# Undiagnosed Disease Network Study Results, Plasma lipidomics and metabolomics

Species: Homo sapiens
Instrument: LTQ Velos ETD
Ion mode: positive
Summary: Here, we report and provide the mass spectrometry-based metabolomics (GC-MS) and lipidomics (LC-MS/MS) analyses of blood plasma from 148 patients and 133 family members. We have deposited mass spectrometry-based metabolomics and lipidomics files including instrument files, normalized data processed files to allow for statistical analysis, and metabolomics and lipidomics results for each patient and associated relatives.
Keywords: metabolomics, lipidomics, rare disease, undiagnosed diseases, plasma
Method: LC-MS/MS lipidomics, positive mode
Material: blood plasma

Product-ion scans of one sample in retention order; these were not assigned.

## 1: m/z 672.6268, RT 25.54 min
278.3242 (96), 399.4298 (48), 427.3722 (56), 459.4135 (93), 509.5639 (100), 523.5951 (69), 612.6157 (63), 613.4435 (48), 614.4177 (44), 637.5773 (76), 642.6843 (40), 654.7880 (672), 655.5885 (999), 664.1913 (56)

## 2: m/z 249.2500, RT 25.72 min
118.1023 (273), 132.0871 (999), 151.1543 (10), 187.1142 (10), 189.2188 (29), 191.1600 (18), 203.2533 (27), 205.1682 (12), 207.1777 (19), 213.2146 (14), 221.2538 (21), 231.1171 (149), 232.1176 (15)

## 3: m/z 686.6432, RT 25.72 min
317.2096 (13), 686.6425 (999)

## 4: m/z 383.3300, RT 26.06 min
157.1043 (70), 163.1343 (68), 239.2901 (72), 247.2508 (103), 253.1911 (120), 295.2067 (109), 309.1511 (87), 323.2163 (230), 325.2191 (68), 327.1288 (265), 339.2900 (62), 347.2200 (75), 365.2997 (999), 366.1905 (83)

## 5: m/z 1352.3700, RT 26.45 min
281.0540 (196), 324.9475 (179), 340.9961 (324), 341.9664 (161), 355.0304 (959), 356.0291 (323), 357.0822 (215), 429.0505 (999), 430.0643 (525), 431.0549 (440), 503.1083 (358), 504.1146 (220), 505.2011 (199), 1334.5983 (170)

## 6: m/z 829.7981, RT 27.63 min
523.5435 (414), 524.4787 (34), 570.5497 (999), 571.3660 (101), 812.8028 (68)

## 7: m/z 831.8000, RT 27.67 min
95.0853 (54), 109.1013 (33), 123.1168 (37), 225.2217 (54), 226.2251 (40), 273.2982 (42), 501.4674 (33), 523.4731 (121), 524.4761 (380), 525.4791 (377), 570.5485 (187), 571.5519 (724), 572.5544 (999), 575.5023 (68)

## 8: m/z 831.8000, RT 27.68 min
501.5373 (10), 523.5809 (112), 524.5869 (327), 525.5543 (335), 549.5696 (54), 569.7954 (12), 570.6598 (267), 571.6633 (871), 572.6235 (999), 575.5806 (123), 577.5881 (34), 603.6590 (51), 813.8810 (40), 814.9028 (130)

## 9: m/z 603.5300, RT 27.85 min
135.1359 (156), 247.2812 (231), 263.2759 (337), 264.2534 (202), 265.2794 (999), 266.2769 (229), 319.2941 (577), 320.3217 (529), 321.3213 (294), 339.3327 (428), 340.3078 (239), 528.5303 (326), 529.5476 (264), 546.5455 (367)

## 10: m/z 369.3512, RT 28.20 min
135.1208 (526), 147.1543 (441), 149.1139 (313), 161.1632 (624), 175.1544 (370), 189.1980 (458), 203.1865 (487), 215.1774 (414), 233.2119 (607), 243.2133 (999), 257.2150 (529), 259.2659 (561), 273.2678 (388), 287.2645 (614)

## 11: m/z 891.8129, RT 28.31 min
577.5902 (13), 591.5775 (629), 592.5494 (999), 593.3046 (29), 594.6465 (10), 603.5916 (338), 604.5587 (603), 605.5493 (12), 609.5743 (15), 874.7290 (259)

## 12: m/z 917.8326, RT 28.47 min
590.5966 (87), 591.6387 (68), 592.5971 (94), 603.6072 (329), 604.6076 (508), 617.6605 (656), 618.6243 (999), 619.6174 (73), 620.6188 (97), 629.6319 (89), 630.6140 (142), 632.7388 (87), 900.0685 (169), 900.9169 (513)

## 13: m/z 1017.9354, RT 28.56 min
243.1991 (26), 257.2574 (18), 259.3241 (21), 287.2652 (23), 369.3606 (999), 493.4985 (76), 565.5561 (79), 647.6602 (283), 649.6684 (592), 661.7711 (27), 687.7967 (18), 729.7024 (44), 737.8898 (31), 741.7816 (17)

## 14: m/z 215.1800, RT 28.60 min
81.1158 (82), 83.0434 (49), 93.1259 (82), 105.0851 (303), 109.1207 (63), 121.1386 (354), 131.1312 (98), 133.0914 (903), 135.1488 (255), 145.1151 (445), 147.1471 (154), 159.1290 (999), 173.1368 (530), 187.1702 (879)

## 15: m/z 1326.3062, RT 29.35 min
328.1071 (102), 788.0604 (101), 851.8104 (155), 971.1306 (129), 1045.3046 (125), 1267.1660 (230), 1268.9890 (105), 1279.1938 (170), 1280.4685 (235), 1292.2336 (179), 1297.2819 (176), 1299.2244 (166), 1309.6615 (106), 1326.3228 (999)

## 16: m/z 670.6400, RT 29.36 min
283.2397 (286), 303.2802 (197), 311.2420 (219), 312.3548 (201), 369.3139 (145), 370.3349 (206), 371.3750 (170), 523.3606 (107), 540.3300 (97), 555.4075 (99), 611.3735 (139), 635.4761 (247), 652.6356 (999), 653.5673 (549)

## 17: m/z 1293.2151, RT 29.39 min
811.4379 (260), 991.7123 (204), 1040.0018 (510), 1041.8721 (999), 1059.7592 (217), 1179.6726 (355), 1191.7579 (256), 1234.3215 (869), 1237.1034 (287), 1250.8756 (217), 1258.0808 (207), 1259.7180 (304), 1276.2449 (922), 1276.9701 (224)

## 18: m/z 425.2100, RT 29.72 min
123.0775 (92), 267.0887 (88), 281.2924 (90), 295.1859 (157), 337.2668 (124), 351.1922 (98), 365.2151 (999), 367.2440 (235), 379.2904 (102), 381.1646 (112), 389.3778 (131), 406.4212 (190), 407.2744 (756), 408.4035 (293)

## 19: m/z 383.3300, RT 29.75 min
123.0392 (90), 157.1354 (89), 163.1352 (87), 243.3030 (144), 247.2030 (174), 253.1494 (188), 295.0599 (153), 301.3008 (150), 323.1314 (306), 325.1905 (127), 327.1859 (247), 337.2623 (91), 347.2697 (106), 365.2830 (999)

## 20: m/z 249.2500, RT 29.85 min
118.0889 (284), 132.1042 (999), 161.1409 (10), 189.1205 (25), 191.2051 (14), 203.1829 (25), 205.1524 (12), 207.1644 (20), 221.1787 (12), 231.1243 (101), 232.0757 (12)

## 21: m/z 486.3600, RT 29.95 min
124.9464 (493), 135.9231 (494), 137.0567 (642), 283.2634 (999), 325.8720 (534), 343.1270 (734), 354.1884 (672), 363.8011 (519), 375.9897 (488), 401.2552 (575), 417.9414 (580), 459.2849 (496), 466.8458 (510)

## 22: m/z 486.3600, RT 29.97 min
301.3470 (77), 398.3403 (74), 399.2972 (999), 401.1139 (211), 426.2390 (132), 427.1426 (113), 428.2616 (174), 442.3118 (82), 450.3151 (114), 451.2051 (126), 458.3161 (74), 467.7361 (118), 468.3952 (558), 469.2961 (686)

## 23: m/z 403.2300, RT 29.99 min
255.1869 (19), 273.2450 (16), 283.2537 (999), 284.2554 (317), 329.1087 (269), 343.1751 (48), 345.1945 (28), 357.3902 (19), 359.2644 (17), 361.2063 (38), 367.3153 (17), 384.2833 (58), 385.2896 (152), 386.2178 (42)

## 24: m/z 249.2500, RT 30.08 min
118.1246 (273), 132.1330 (999), 161.1897 (10), 189.1496 (19), 191.2234 (14), 203.0970 (23), 207.0590 (22), 213.2287 (10), 231.1274 (114), 249.2516 (64)

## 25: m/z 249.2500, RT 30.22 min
118.1375 (264), 132.1649 (999), 189.1520 (20), 193.2350 (14), 203.2408 (11), 205.2192 (10), 207.1444 (22), 221.2461 (11), 231.1528 (124)

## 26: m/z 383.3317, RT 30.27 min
123.0822 (83), 157.0569 (97), 209.0865 (81), 247.2664 (97), 253.0460 (171), 295.1447 (165), 301.2131 (125), 309.1514 (89), 323.1533 (308), 325.1678 (155), 327.1082 (190), 337.2276 (90), 365.2371 (999), 366.2210 (86)

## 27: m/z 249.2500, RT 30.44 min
118.1281 (270), 132.1277 (999), 161.2065 (11), 189.2238 (26), 191.2349 (14), 203.2094 (28), 205.1058 (13), 207.1633 (21), 213.2144 (12), 221.1243 (13), 231.1900 (106), 232.2200 (11)

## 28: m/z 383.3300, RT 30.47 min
137.0661 (74), 157.1079 (73), 239.1701 (109), 251.1375 (76), 253.2542 (126), 281.2384 (82), 295.1765 (200), 301.2058 (111), 309.1726 (76), 323.2517 (231), 325.2716 (112), 327.1331 (228), 337.3120 (83), 365.2762 (999)

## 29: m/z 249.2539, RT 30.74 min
118.1094 (291), 132.1055 (999), 137.0738 (11), 189.1474 (26), 191.0691 (12), 203.2057 (23), 207.0286 (18), 213.0701 (10), 221.2119 (15), 231.2005 (115), 232.2446 (11)

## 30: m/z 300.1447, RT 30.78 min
199.0518 (243), 200.0759 (231), 212.1093 (57), 240.1980 (179), 241.2118 (71), 242.2299 (55), 243.2105 (63), 244.2442 (85), 254.1685 (101), 256.2022 (67), 257.9573 (74), 258.9851 (69), 282.1372 (999), 283.1282 (641)

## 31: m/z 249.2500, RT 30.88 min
118.1054 (292), 123.0841 (12), 132.1056 (999), 189.0725 (18), 191.1094 (16), 203.2274 (24), 207.0611 (19), 221.2398 (12), 231.1581 (116)

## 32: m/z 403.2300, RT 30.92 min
255.1649 (24), 273.2357 (28), 283.2442 (999), 284.2721 (340), 329.1258 (364), 341.3032 (16), 343.1359 (60), 345.1225 (27), 359.3493 (16), 361.1732 (38), 367.3433 (35), 384.3705 (69), 385.3084 (193), 386.3385 (53)

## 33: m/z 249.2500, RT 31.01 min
118.1310 (291), 132.1478 (999), 187.1349 (11), 189.1420 (20), 191.2364 (17), 207.1006 (19), 221.1783 (15), 231.2021 (115)

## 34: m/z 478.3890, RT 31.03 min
391.3880 (50), 393.2081 (64), 417.4460 (57), 418.2679 (158), 419.2108 (182), 420.0629 (60), 421.2411 (87), 432.3527 (47), 435.2222 (50), 443.2763 (81), 459.5441 (70), 460.3951 (432), 461.3021 (442), 478.3833 (999)

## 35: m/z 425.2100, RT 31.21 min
237.0564 (90), 281.1955 (86), 295.1931 (134), 311.2431 (75), 325.2574 (75), 337.3393 (155), 351.3221 (106), 365.1855 (999), 367.1482 (209), 383.2136 (79), 389.2570 (111), 406.3113 (142), 407.2760 (701), 408.3524 (226)

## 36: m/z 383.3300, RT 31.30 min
137.0508 (9), 163.1477 (8), 247.2209 (10), 253.1233 (15), 295.1996 (16), 301.1885 (12), 309.0868 (8), 323.1961 (24), 325.1605 (11), 327.0819 (26), 347.2581 (10), 365.2473 (102), 366.3061 (8), 383.3251 (999)

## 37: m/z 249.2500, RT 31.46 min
118.1297 (276), 132.1134 (999), 189.1539 (22), 191.1348 (17), 203.1767 (15), 207.1593 (13), 221.2642 (13), 231.1147 (124), 232.1520 (10)

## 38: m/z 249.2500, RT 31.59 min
118.1314 (302), 132.1563 (999), 189.1000 (17), 191.1028 (18), 193.2142 (10), 203.2089 (17), 207.1663 (14), 221.1744 (15), 231.1366 (127)

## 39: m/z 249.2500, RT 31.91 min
118.1221 (299), 132.1694 (999), 189.1767 (23), 191.0921 (14), 203.2073 (21), 205.0533 (10), 207.1266 (19), 213.1312 (11), 221.1255 (11), 231.2086 (125)

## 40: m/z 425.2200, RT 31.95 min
123.0764 (105), 237.2107 (90), 267.2110 (85), 293.1953 (86), 295.1677 (134), 323.3125 (96), 337.2198 (153), 365.1825 (999), 366.0979 (109), 367.2192 (175), 383.1793 (97), 389.3531 (101), 407.3421 (767), 408.3531 (187)

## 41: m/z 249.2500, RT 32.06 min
118.1451 (277), 132.1188 (999), 161.1506 (13), 189.1613 (23), 191.1403 (16), 203.1524 (21), 205.1453 (11), 207.1768 (23), 221.2050 (13), 231.1209 (117), 232.0385 (10)

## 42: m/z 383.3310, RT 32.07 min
157.1017 (84), 239.0972 (91), 247.1938 (89), 253.2218 (154), 295.1971 (167), 301.2391 (119), 309.1923 (78), 323.1809 (278), 325.1253 (126), 327.1053 (241), 337.2459 (99), 347.1821 (95), 365.2654 (999), 366.2111 (96)

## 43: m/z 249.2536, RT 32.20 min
118.1582 (294), 132.1604 (999), 189.1820 (23), 191.0799 (25), 207.1565 (24), 221.2360 (17), 231.1385 (107), 232.0993 (10)

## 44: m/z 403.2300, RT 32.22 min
255.1219 (12), 283.2637 (999), 284.2671 (223), 384.2291 (65), 385.2340 (21)

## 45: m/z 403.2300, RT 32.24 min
255.2007 (19), 271.2327 (26), 283.3096 (999), 284.2941 (276), 329.1302 (368), 343.1847 (55), 345.1264 (35), 357.2603 (17), 359.2374 (22), 361.1565 (43), 367.2751 (36), 384.4072 (71), 385.3043 (185), 386.3493 (58)

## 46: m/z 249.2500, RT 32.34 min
118.1264 (279), 132.1183 (999), 161.0824 (11), 189.1383 (30), 191.2193 (15), 193.1264 (11), 203.2221 (20), 205.1418 (10), 207.2149 (16), 213.2064 (13), 221.2516 (11), 231.1364 (126), 232.1859 (19)

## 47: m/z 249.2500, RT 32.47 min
118.1152 (261), 132.1371 (999), 187.2312 (10), 189.0847 (22), 191.1691 (12), 203.2363 (16), 205.0863 (10), 207.1656 (20), 213.2051 (10), 221.2231 (10), 231.1450 (110), 232.1355 (11)

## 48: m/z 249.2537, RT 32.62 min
118.1303 (294), 132.1319 (999), 189.0247 (25), 191.1404 (15), 203.2040 (28), 205.1963 (11), 207.1259 (21), 213.0803 (15), 221.1463 (11), 231.1396 (122)

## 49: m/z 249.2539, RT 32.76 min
118.0916 (308), 132.1348 (999), 189.1352 (28), 191.1489 (14), 203.2186 (18), 205.1734 (12), 207.1996 (19), 213.2660 (12), 221.2491 (21), 231.1795 (121)

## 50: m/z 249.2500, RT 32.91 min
132.1518 (999), 187.1591 (12), 189.1986 (19), 191.1029 (19), 203.1540 (18), 207.2446 (19), 221.1888 (13), 231.1462 (121), 232.1503 (14)

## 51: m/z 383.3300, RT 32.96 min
123.0562 (85), 137.0661 (90), 163.2033 (85), 239.1833 (76), 247.2856 (112), 251.1564 (83), 253.2442 (159), 295.1205 (166), 301.3254 (94), 309.1126 (83), 323.1714 (255), 325.2785 (89), 327.0721 (233), 365.3008 (999)

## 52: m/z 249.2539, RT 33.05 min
118.1321 (297), 132.1196 (999), 161.1641 (11), 189.1371 (21), 191.0539 (11), 203.1578 (19), 205.0009 (14), 207.1744 (20), 213.2344 (12), 221.0826 (15), 231.1324 (105)

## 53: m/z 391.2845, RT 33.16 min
113.0919 (332), 114.0654 (163), 148.9882 (999), 149.9948 (481), 167.0187 (187), 168.0911 (100), 261.0646 (135), 262.0768 (179), 279.1658 (511), 280.1063 (892), 332.1135 (171), 357.1615 (104), 374.3159 (372), 375.2178 (209)

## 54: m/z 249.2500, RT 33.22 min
118.1288 (291), 132.1157 (999), 189.1099 (23), 191.1828 (14), 205.1543 (15), 207.2057 (24), 213.1975 (18), 221.1592 (18), 231.1491 (107), 232.1139 (13)

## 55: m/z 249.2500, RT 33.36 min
118.1178 (308), 132.0818 (999), 137.1671 (12), 161.1393 (11), 189.1438 (26), 190.9762 (20), 193.1459 (13), 203.2111 (24), 205.1474 (12), 207.1699 (28), 213.2160 (19), 221.1955 (21), 231.1081 (145)

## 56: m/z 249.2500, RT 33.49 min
118.1330 (276), 123.0906 (11), 132.1276 (999), 175.1817 (12), 187.1702 (11), 189.1685 (22), 191.1901 (25), 203.1877 (26), 207.1670 (19), 221.2537 (15), 231.1504 (122)

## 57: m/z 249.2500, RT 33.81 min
118.1484 (261), 132.1616 (999), 189.1157 (25), 191.1724 (12), 193.1908 (12), 203.2318 (21), 207.1443 (20), 231.1870 (116)

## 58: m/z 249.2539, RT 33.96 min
118.1055 (293), 132.1334 (999), 161.1354 (13), 187.1700 (14), 189.0582 (29), 191.0965 (19), 203.2327 (22), 205.1551 (14), 207.1971 (17), 221.2301 (14), 231.1390 (119)
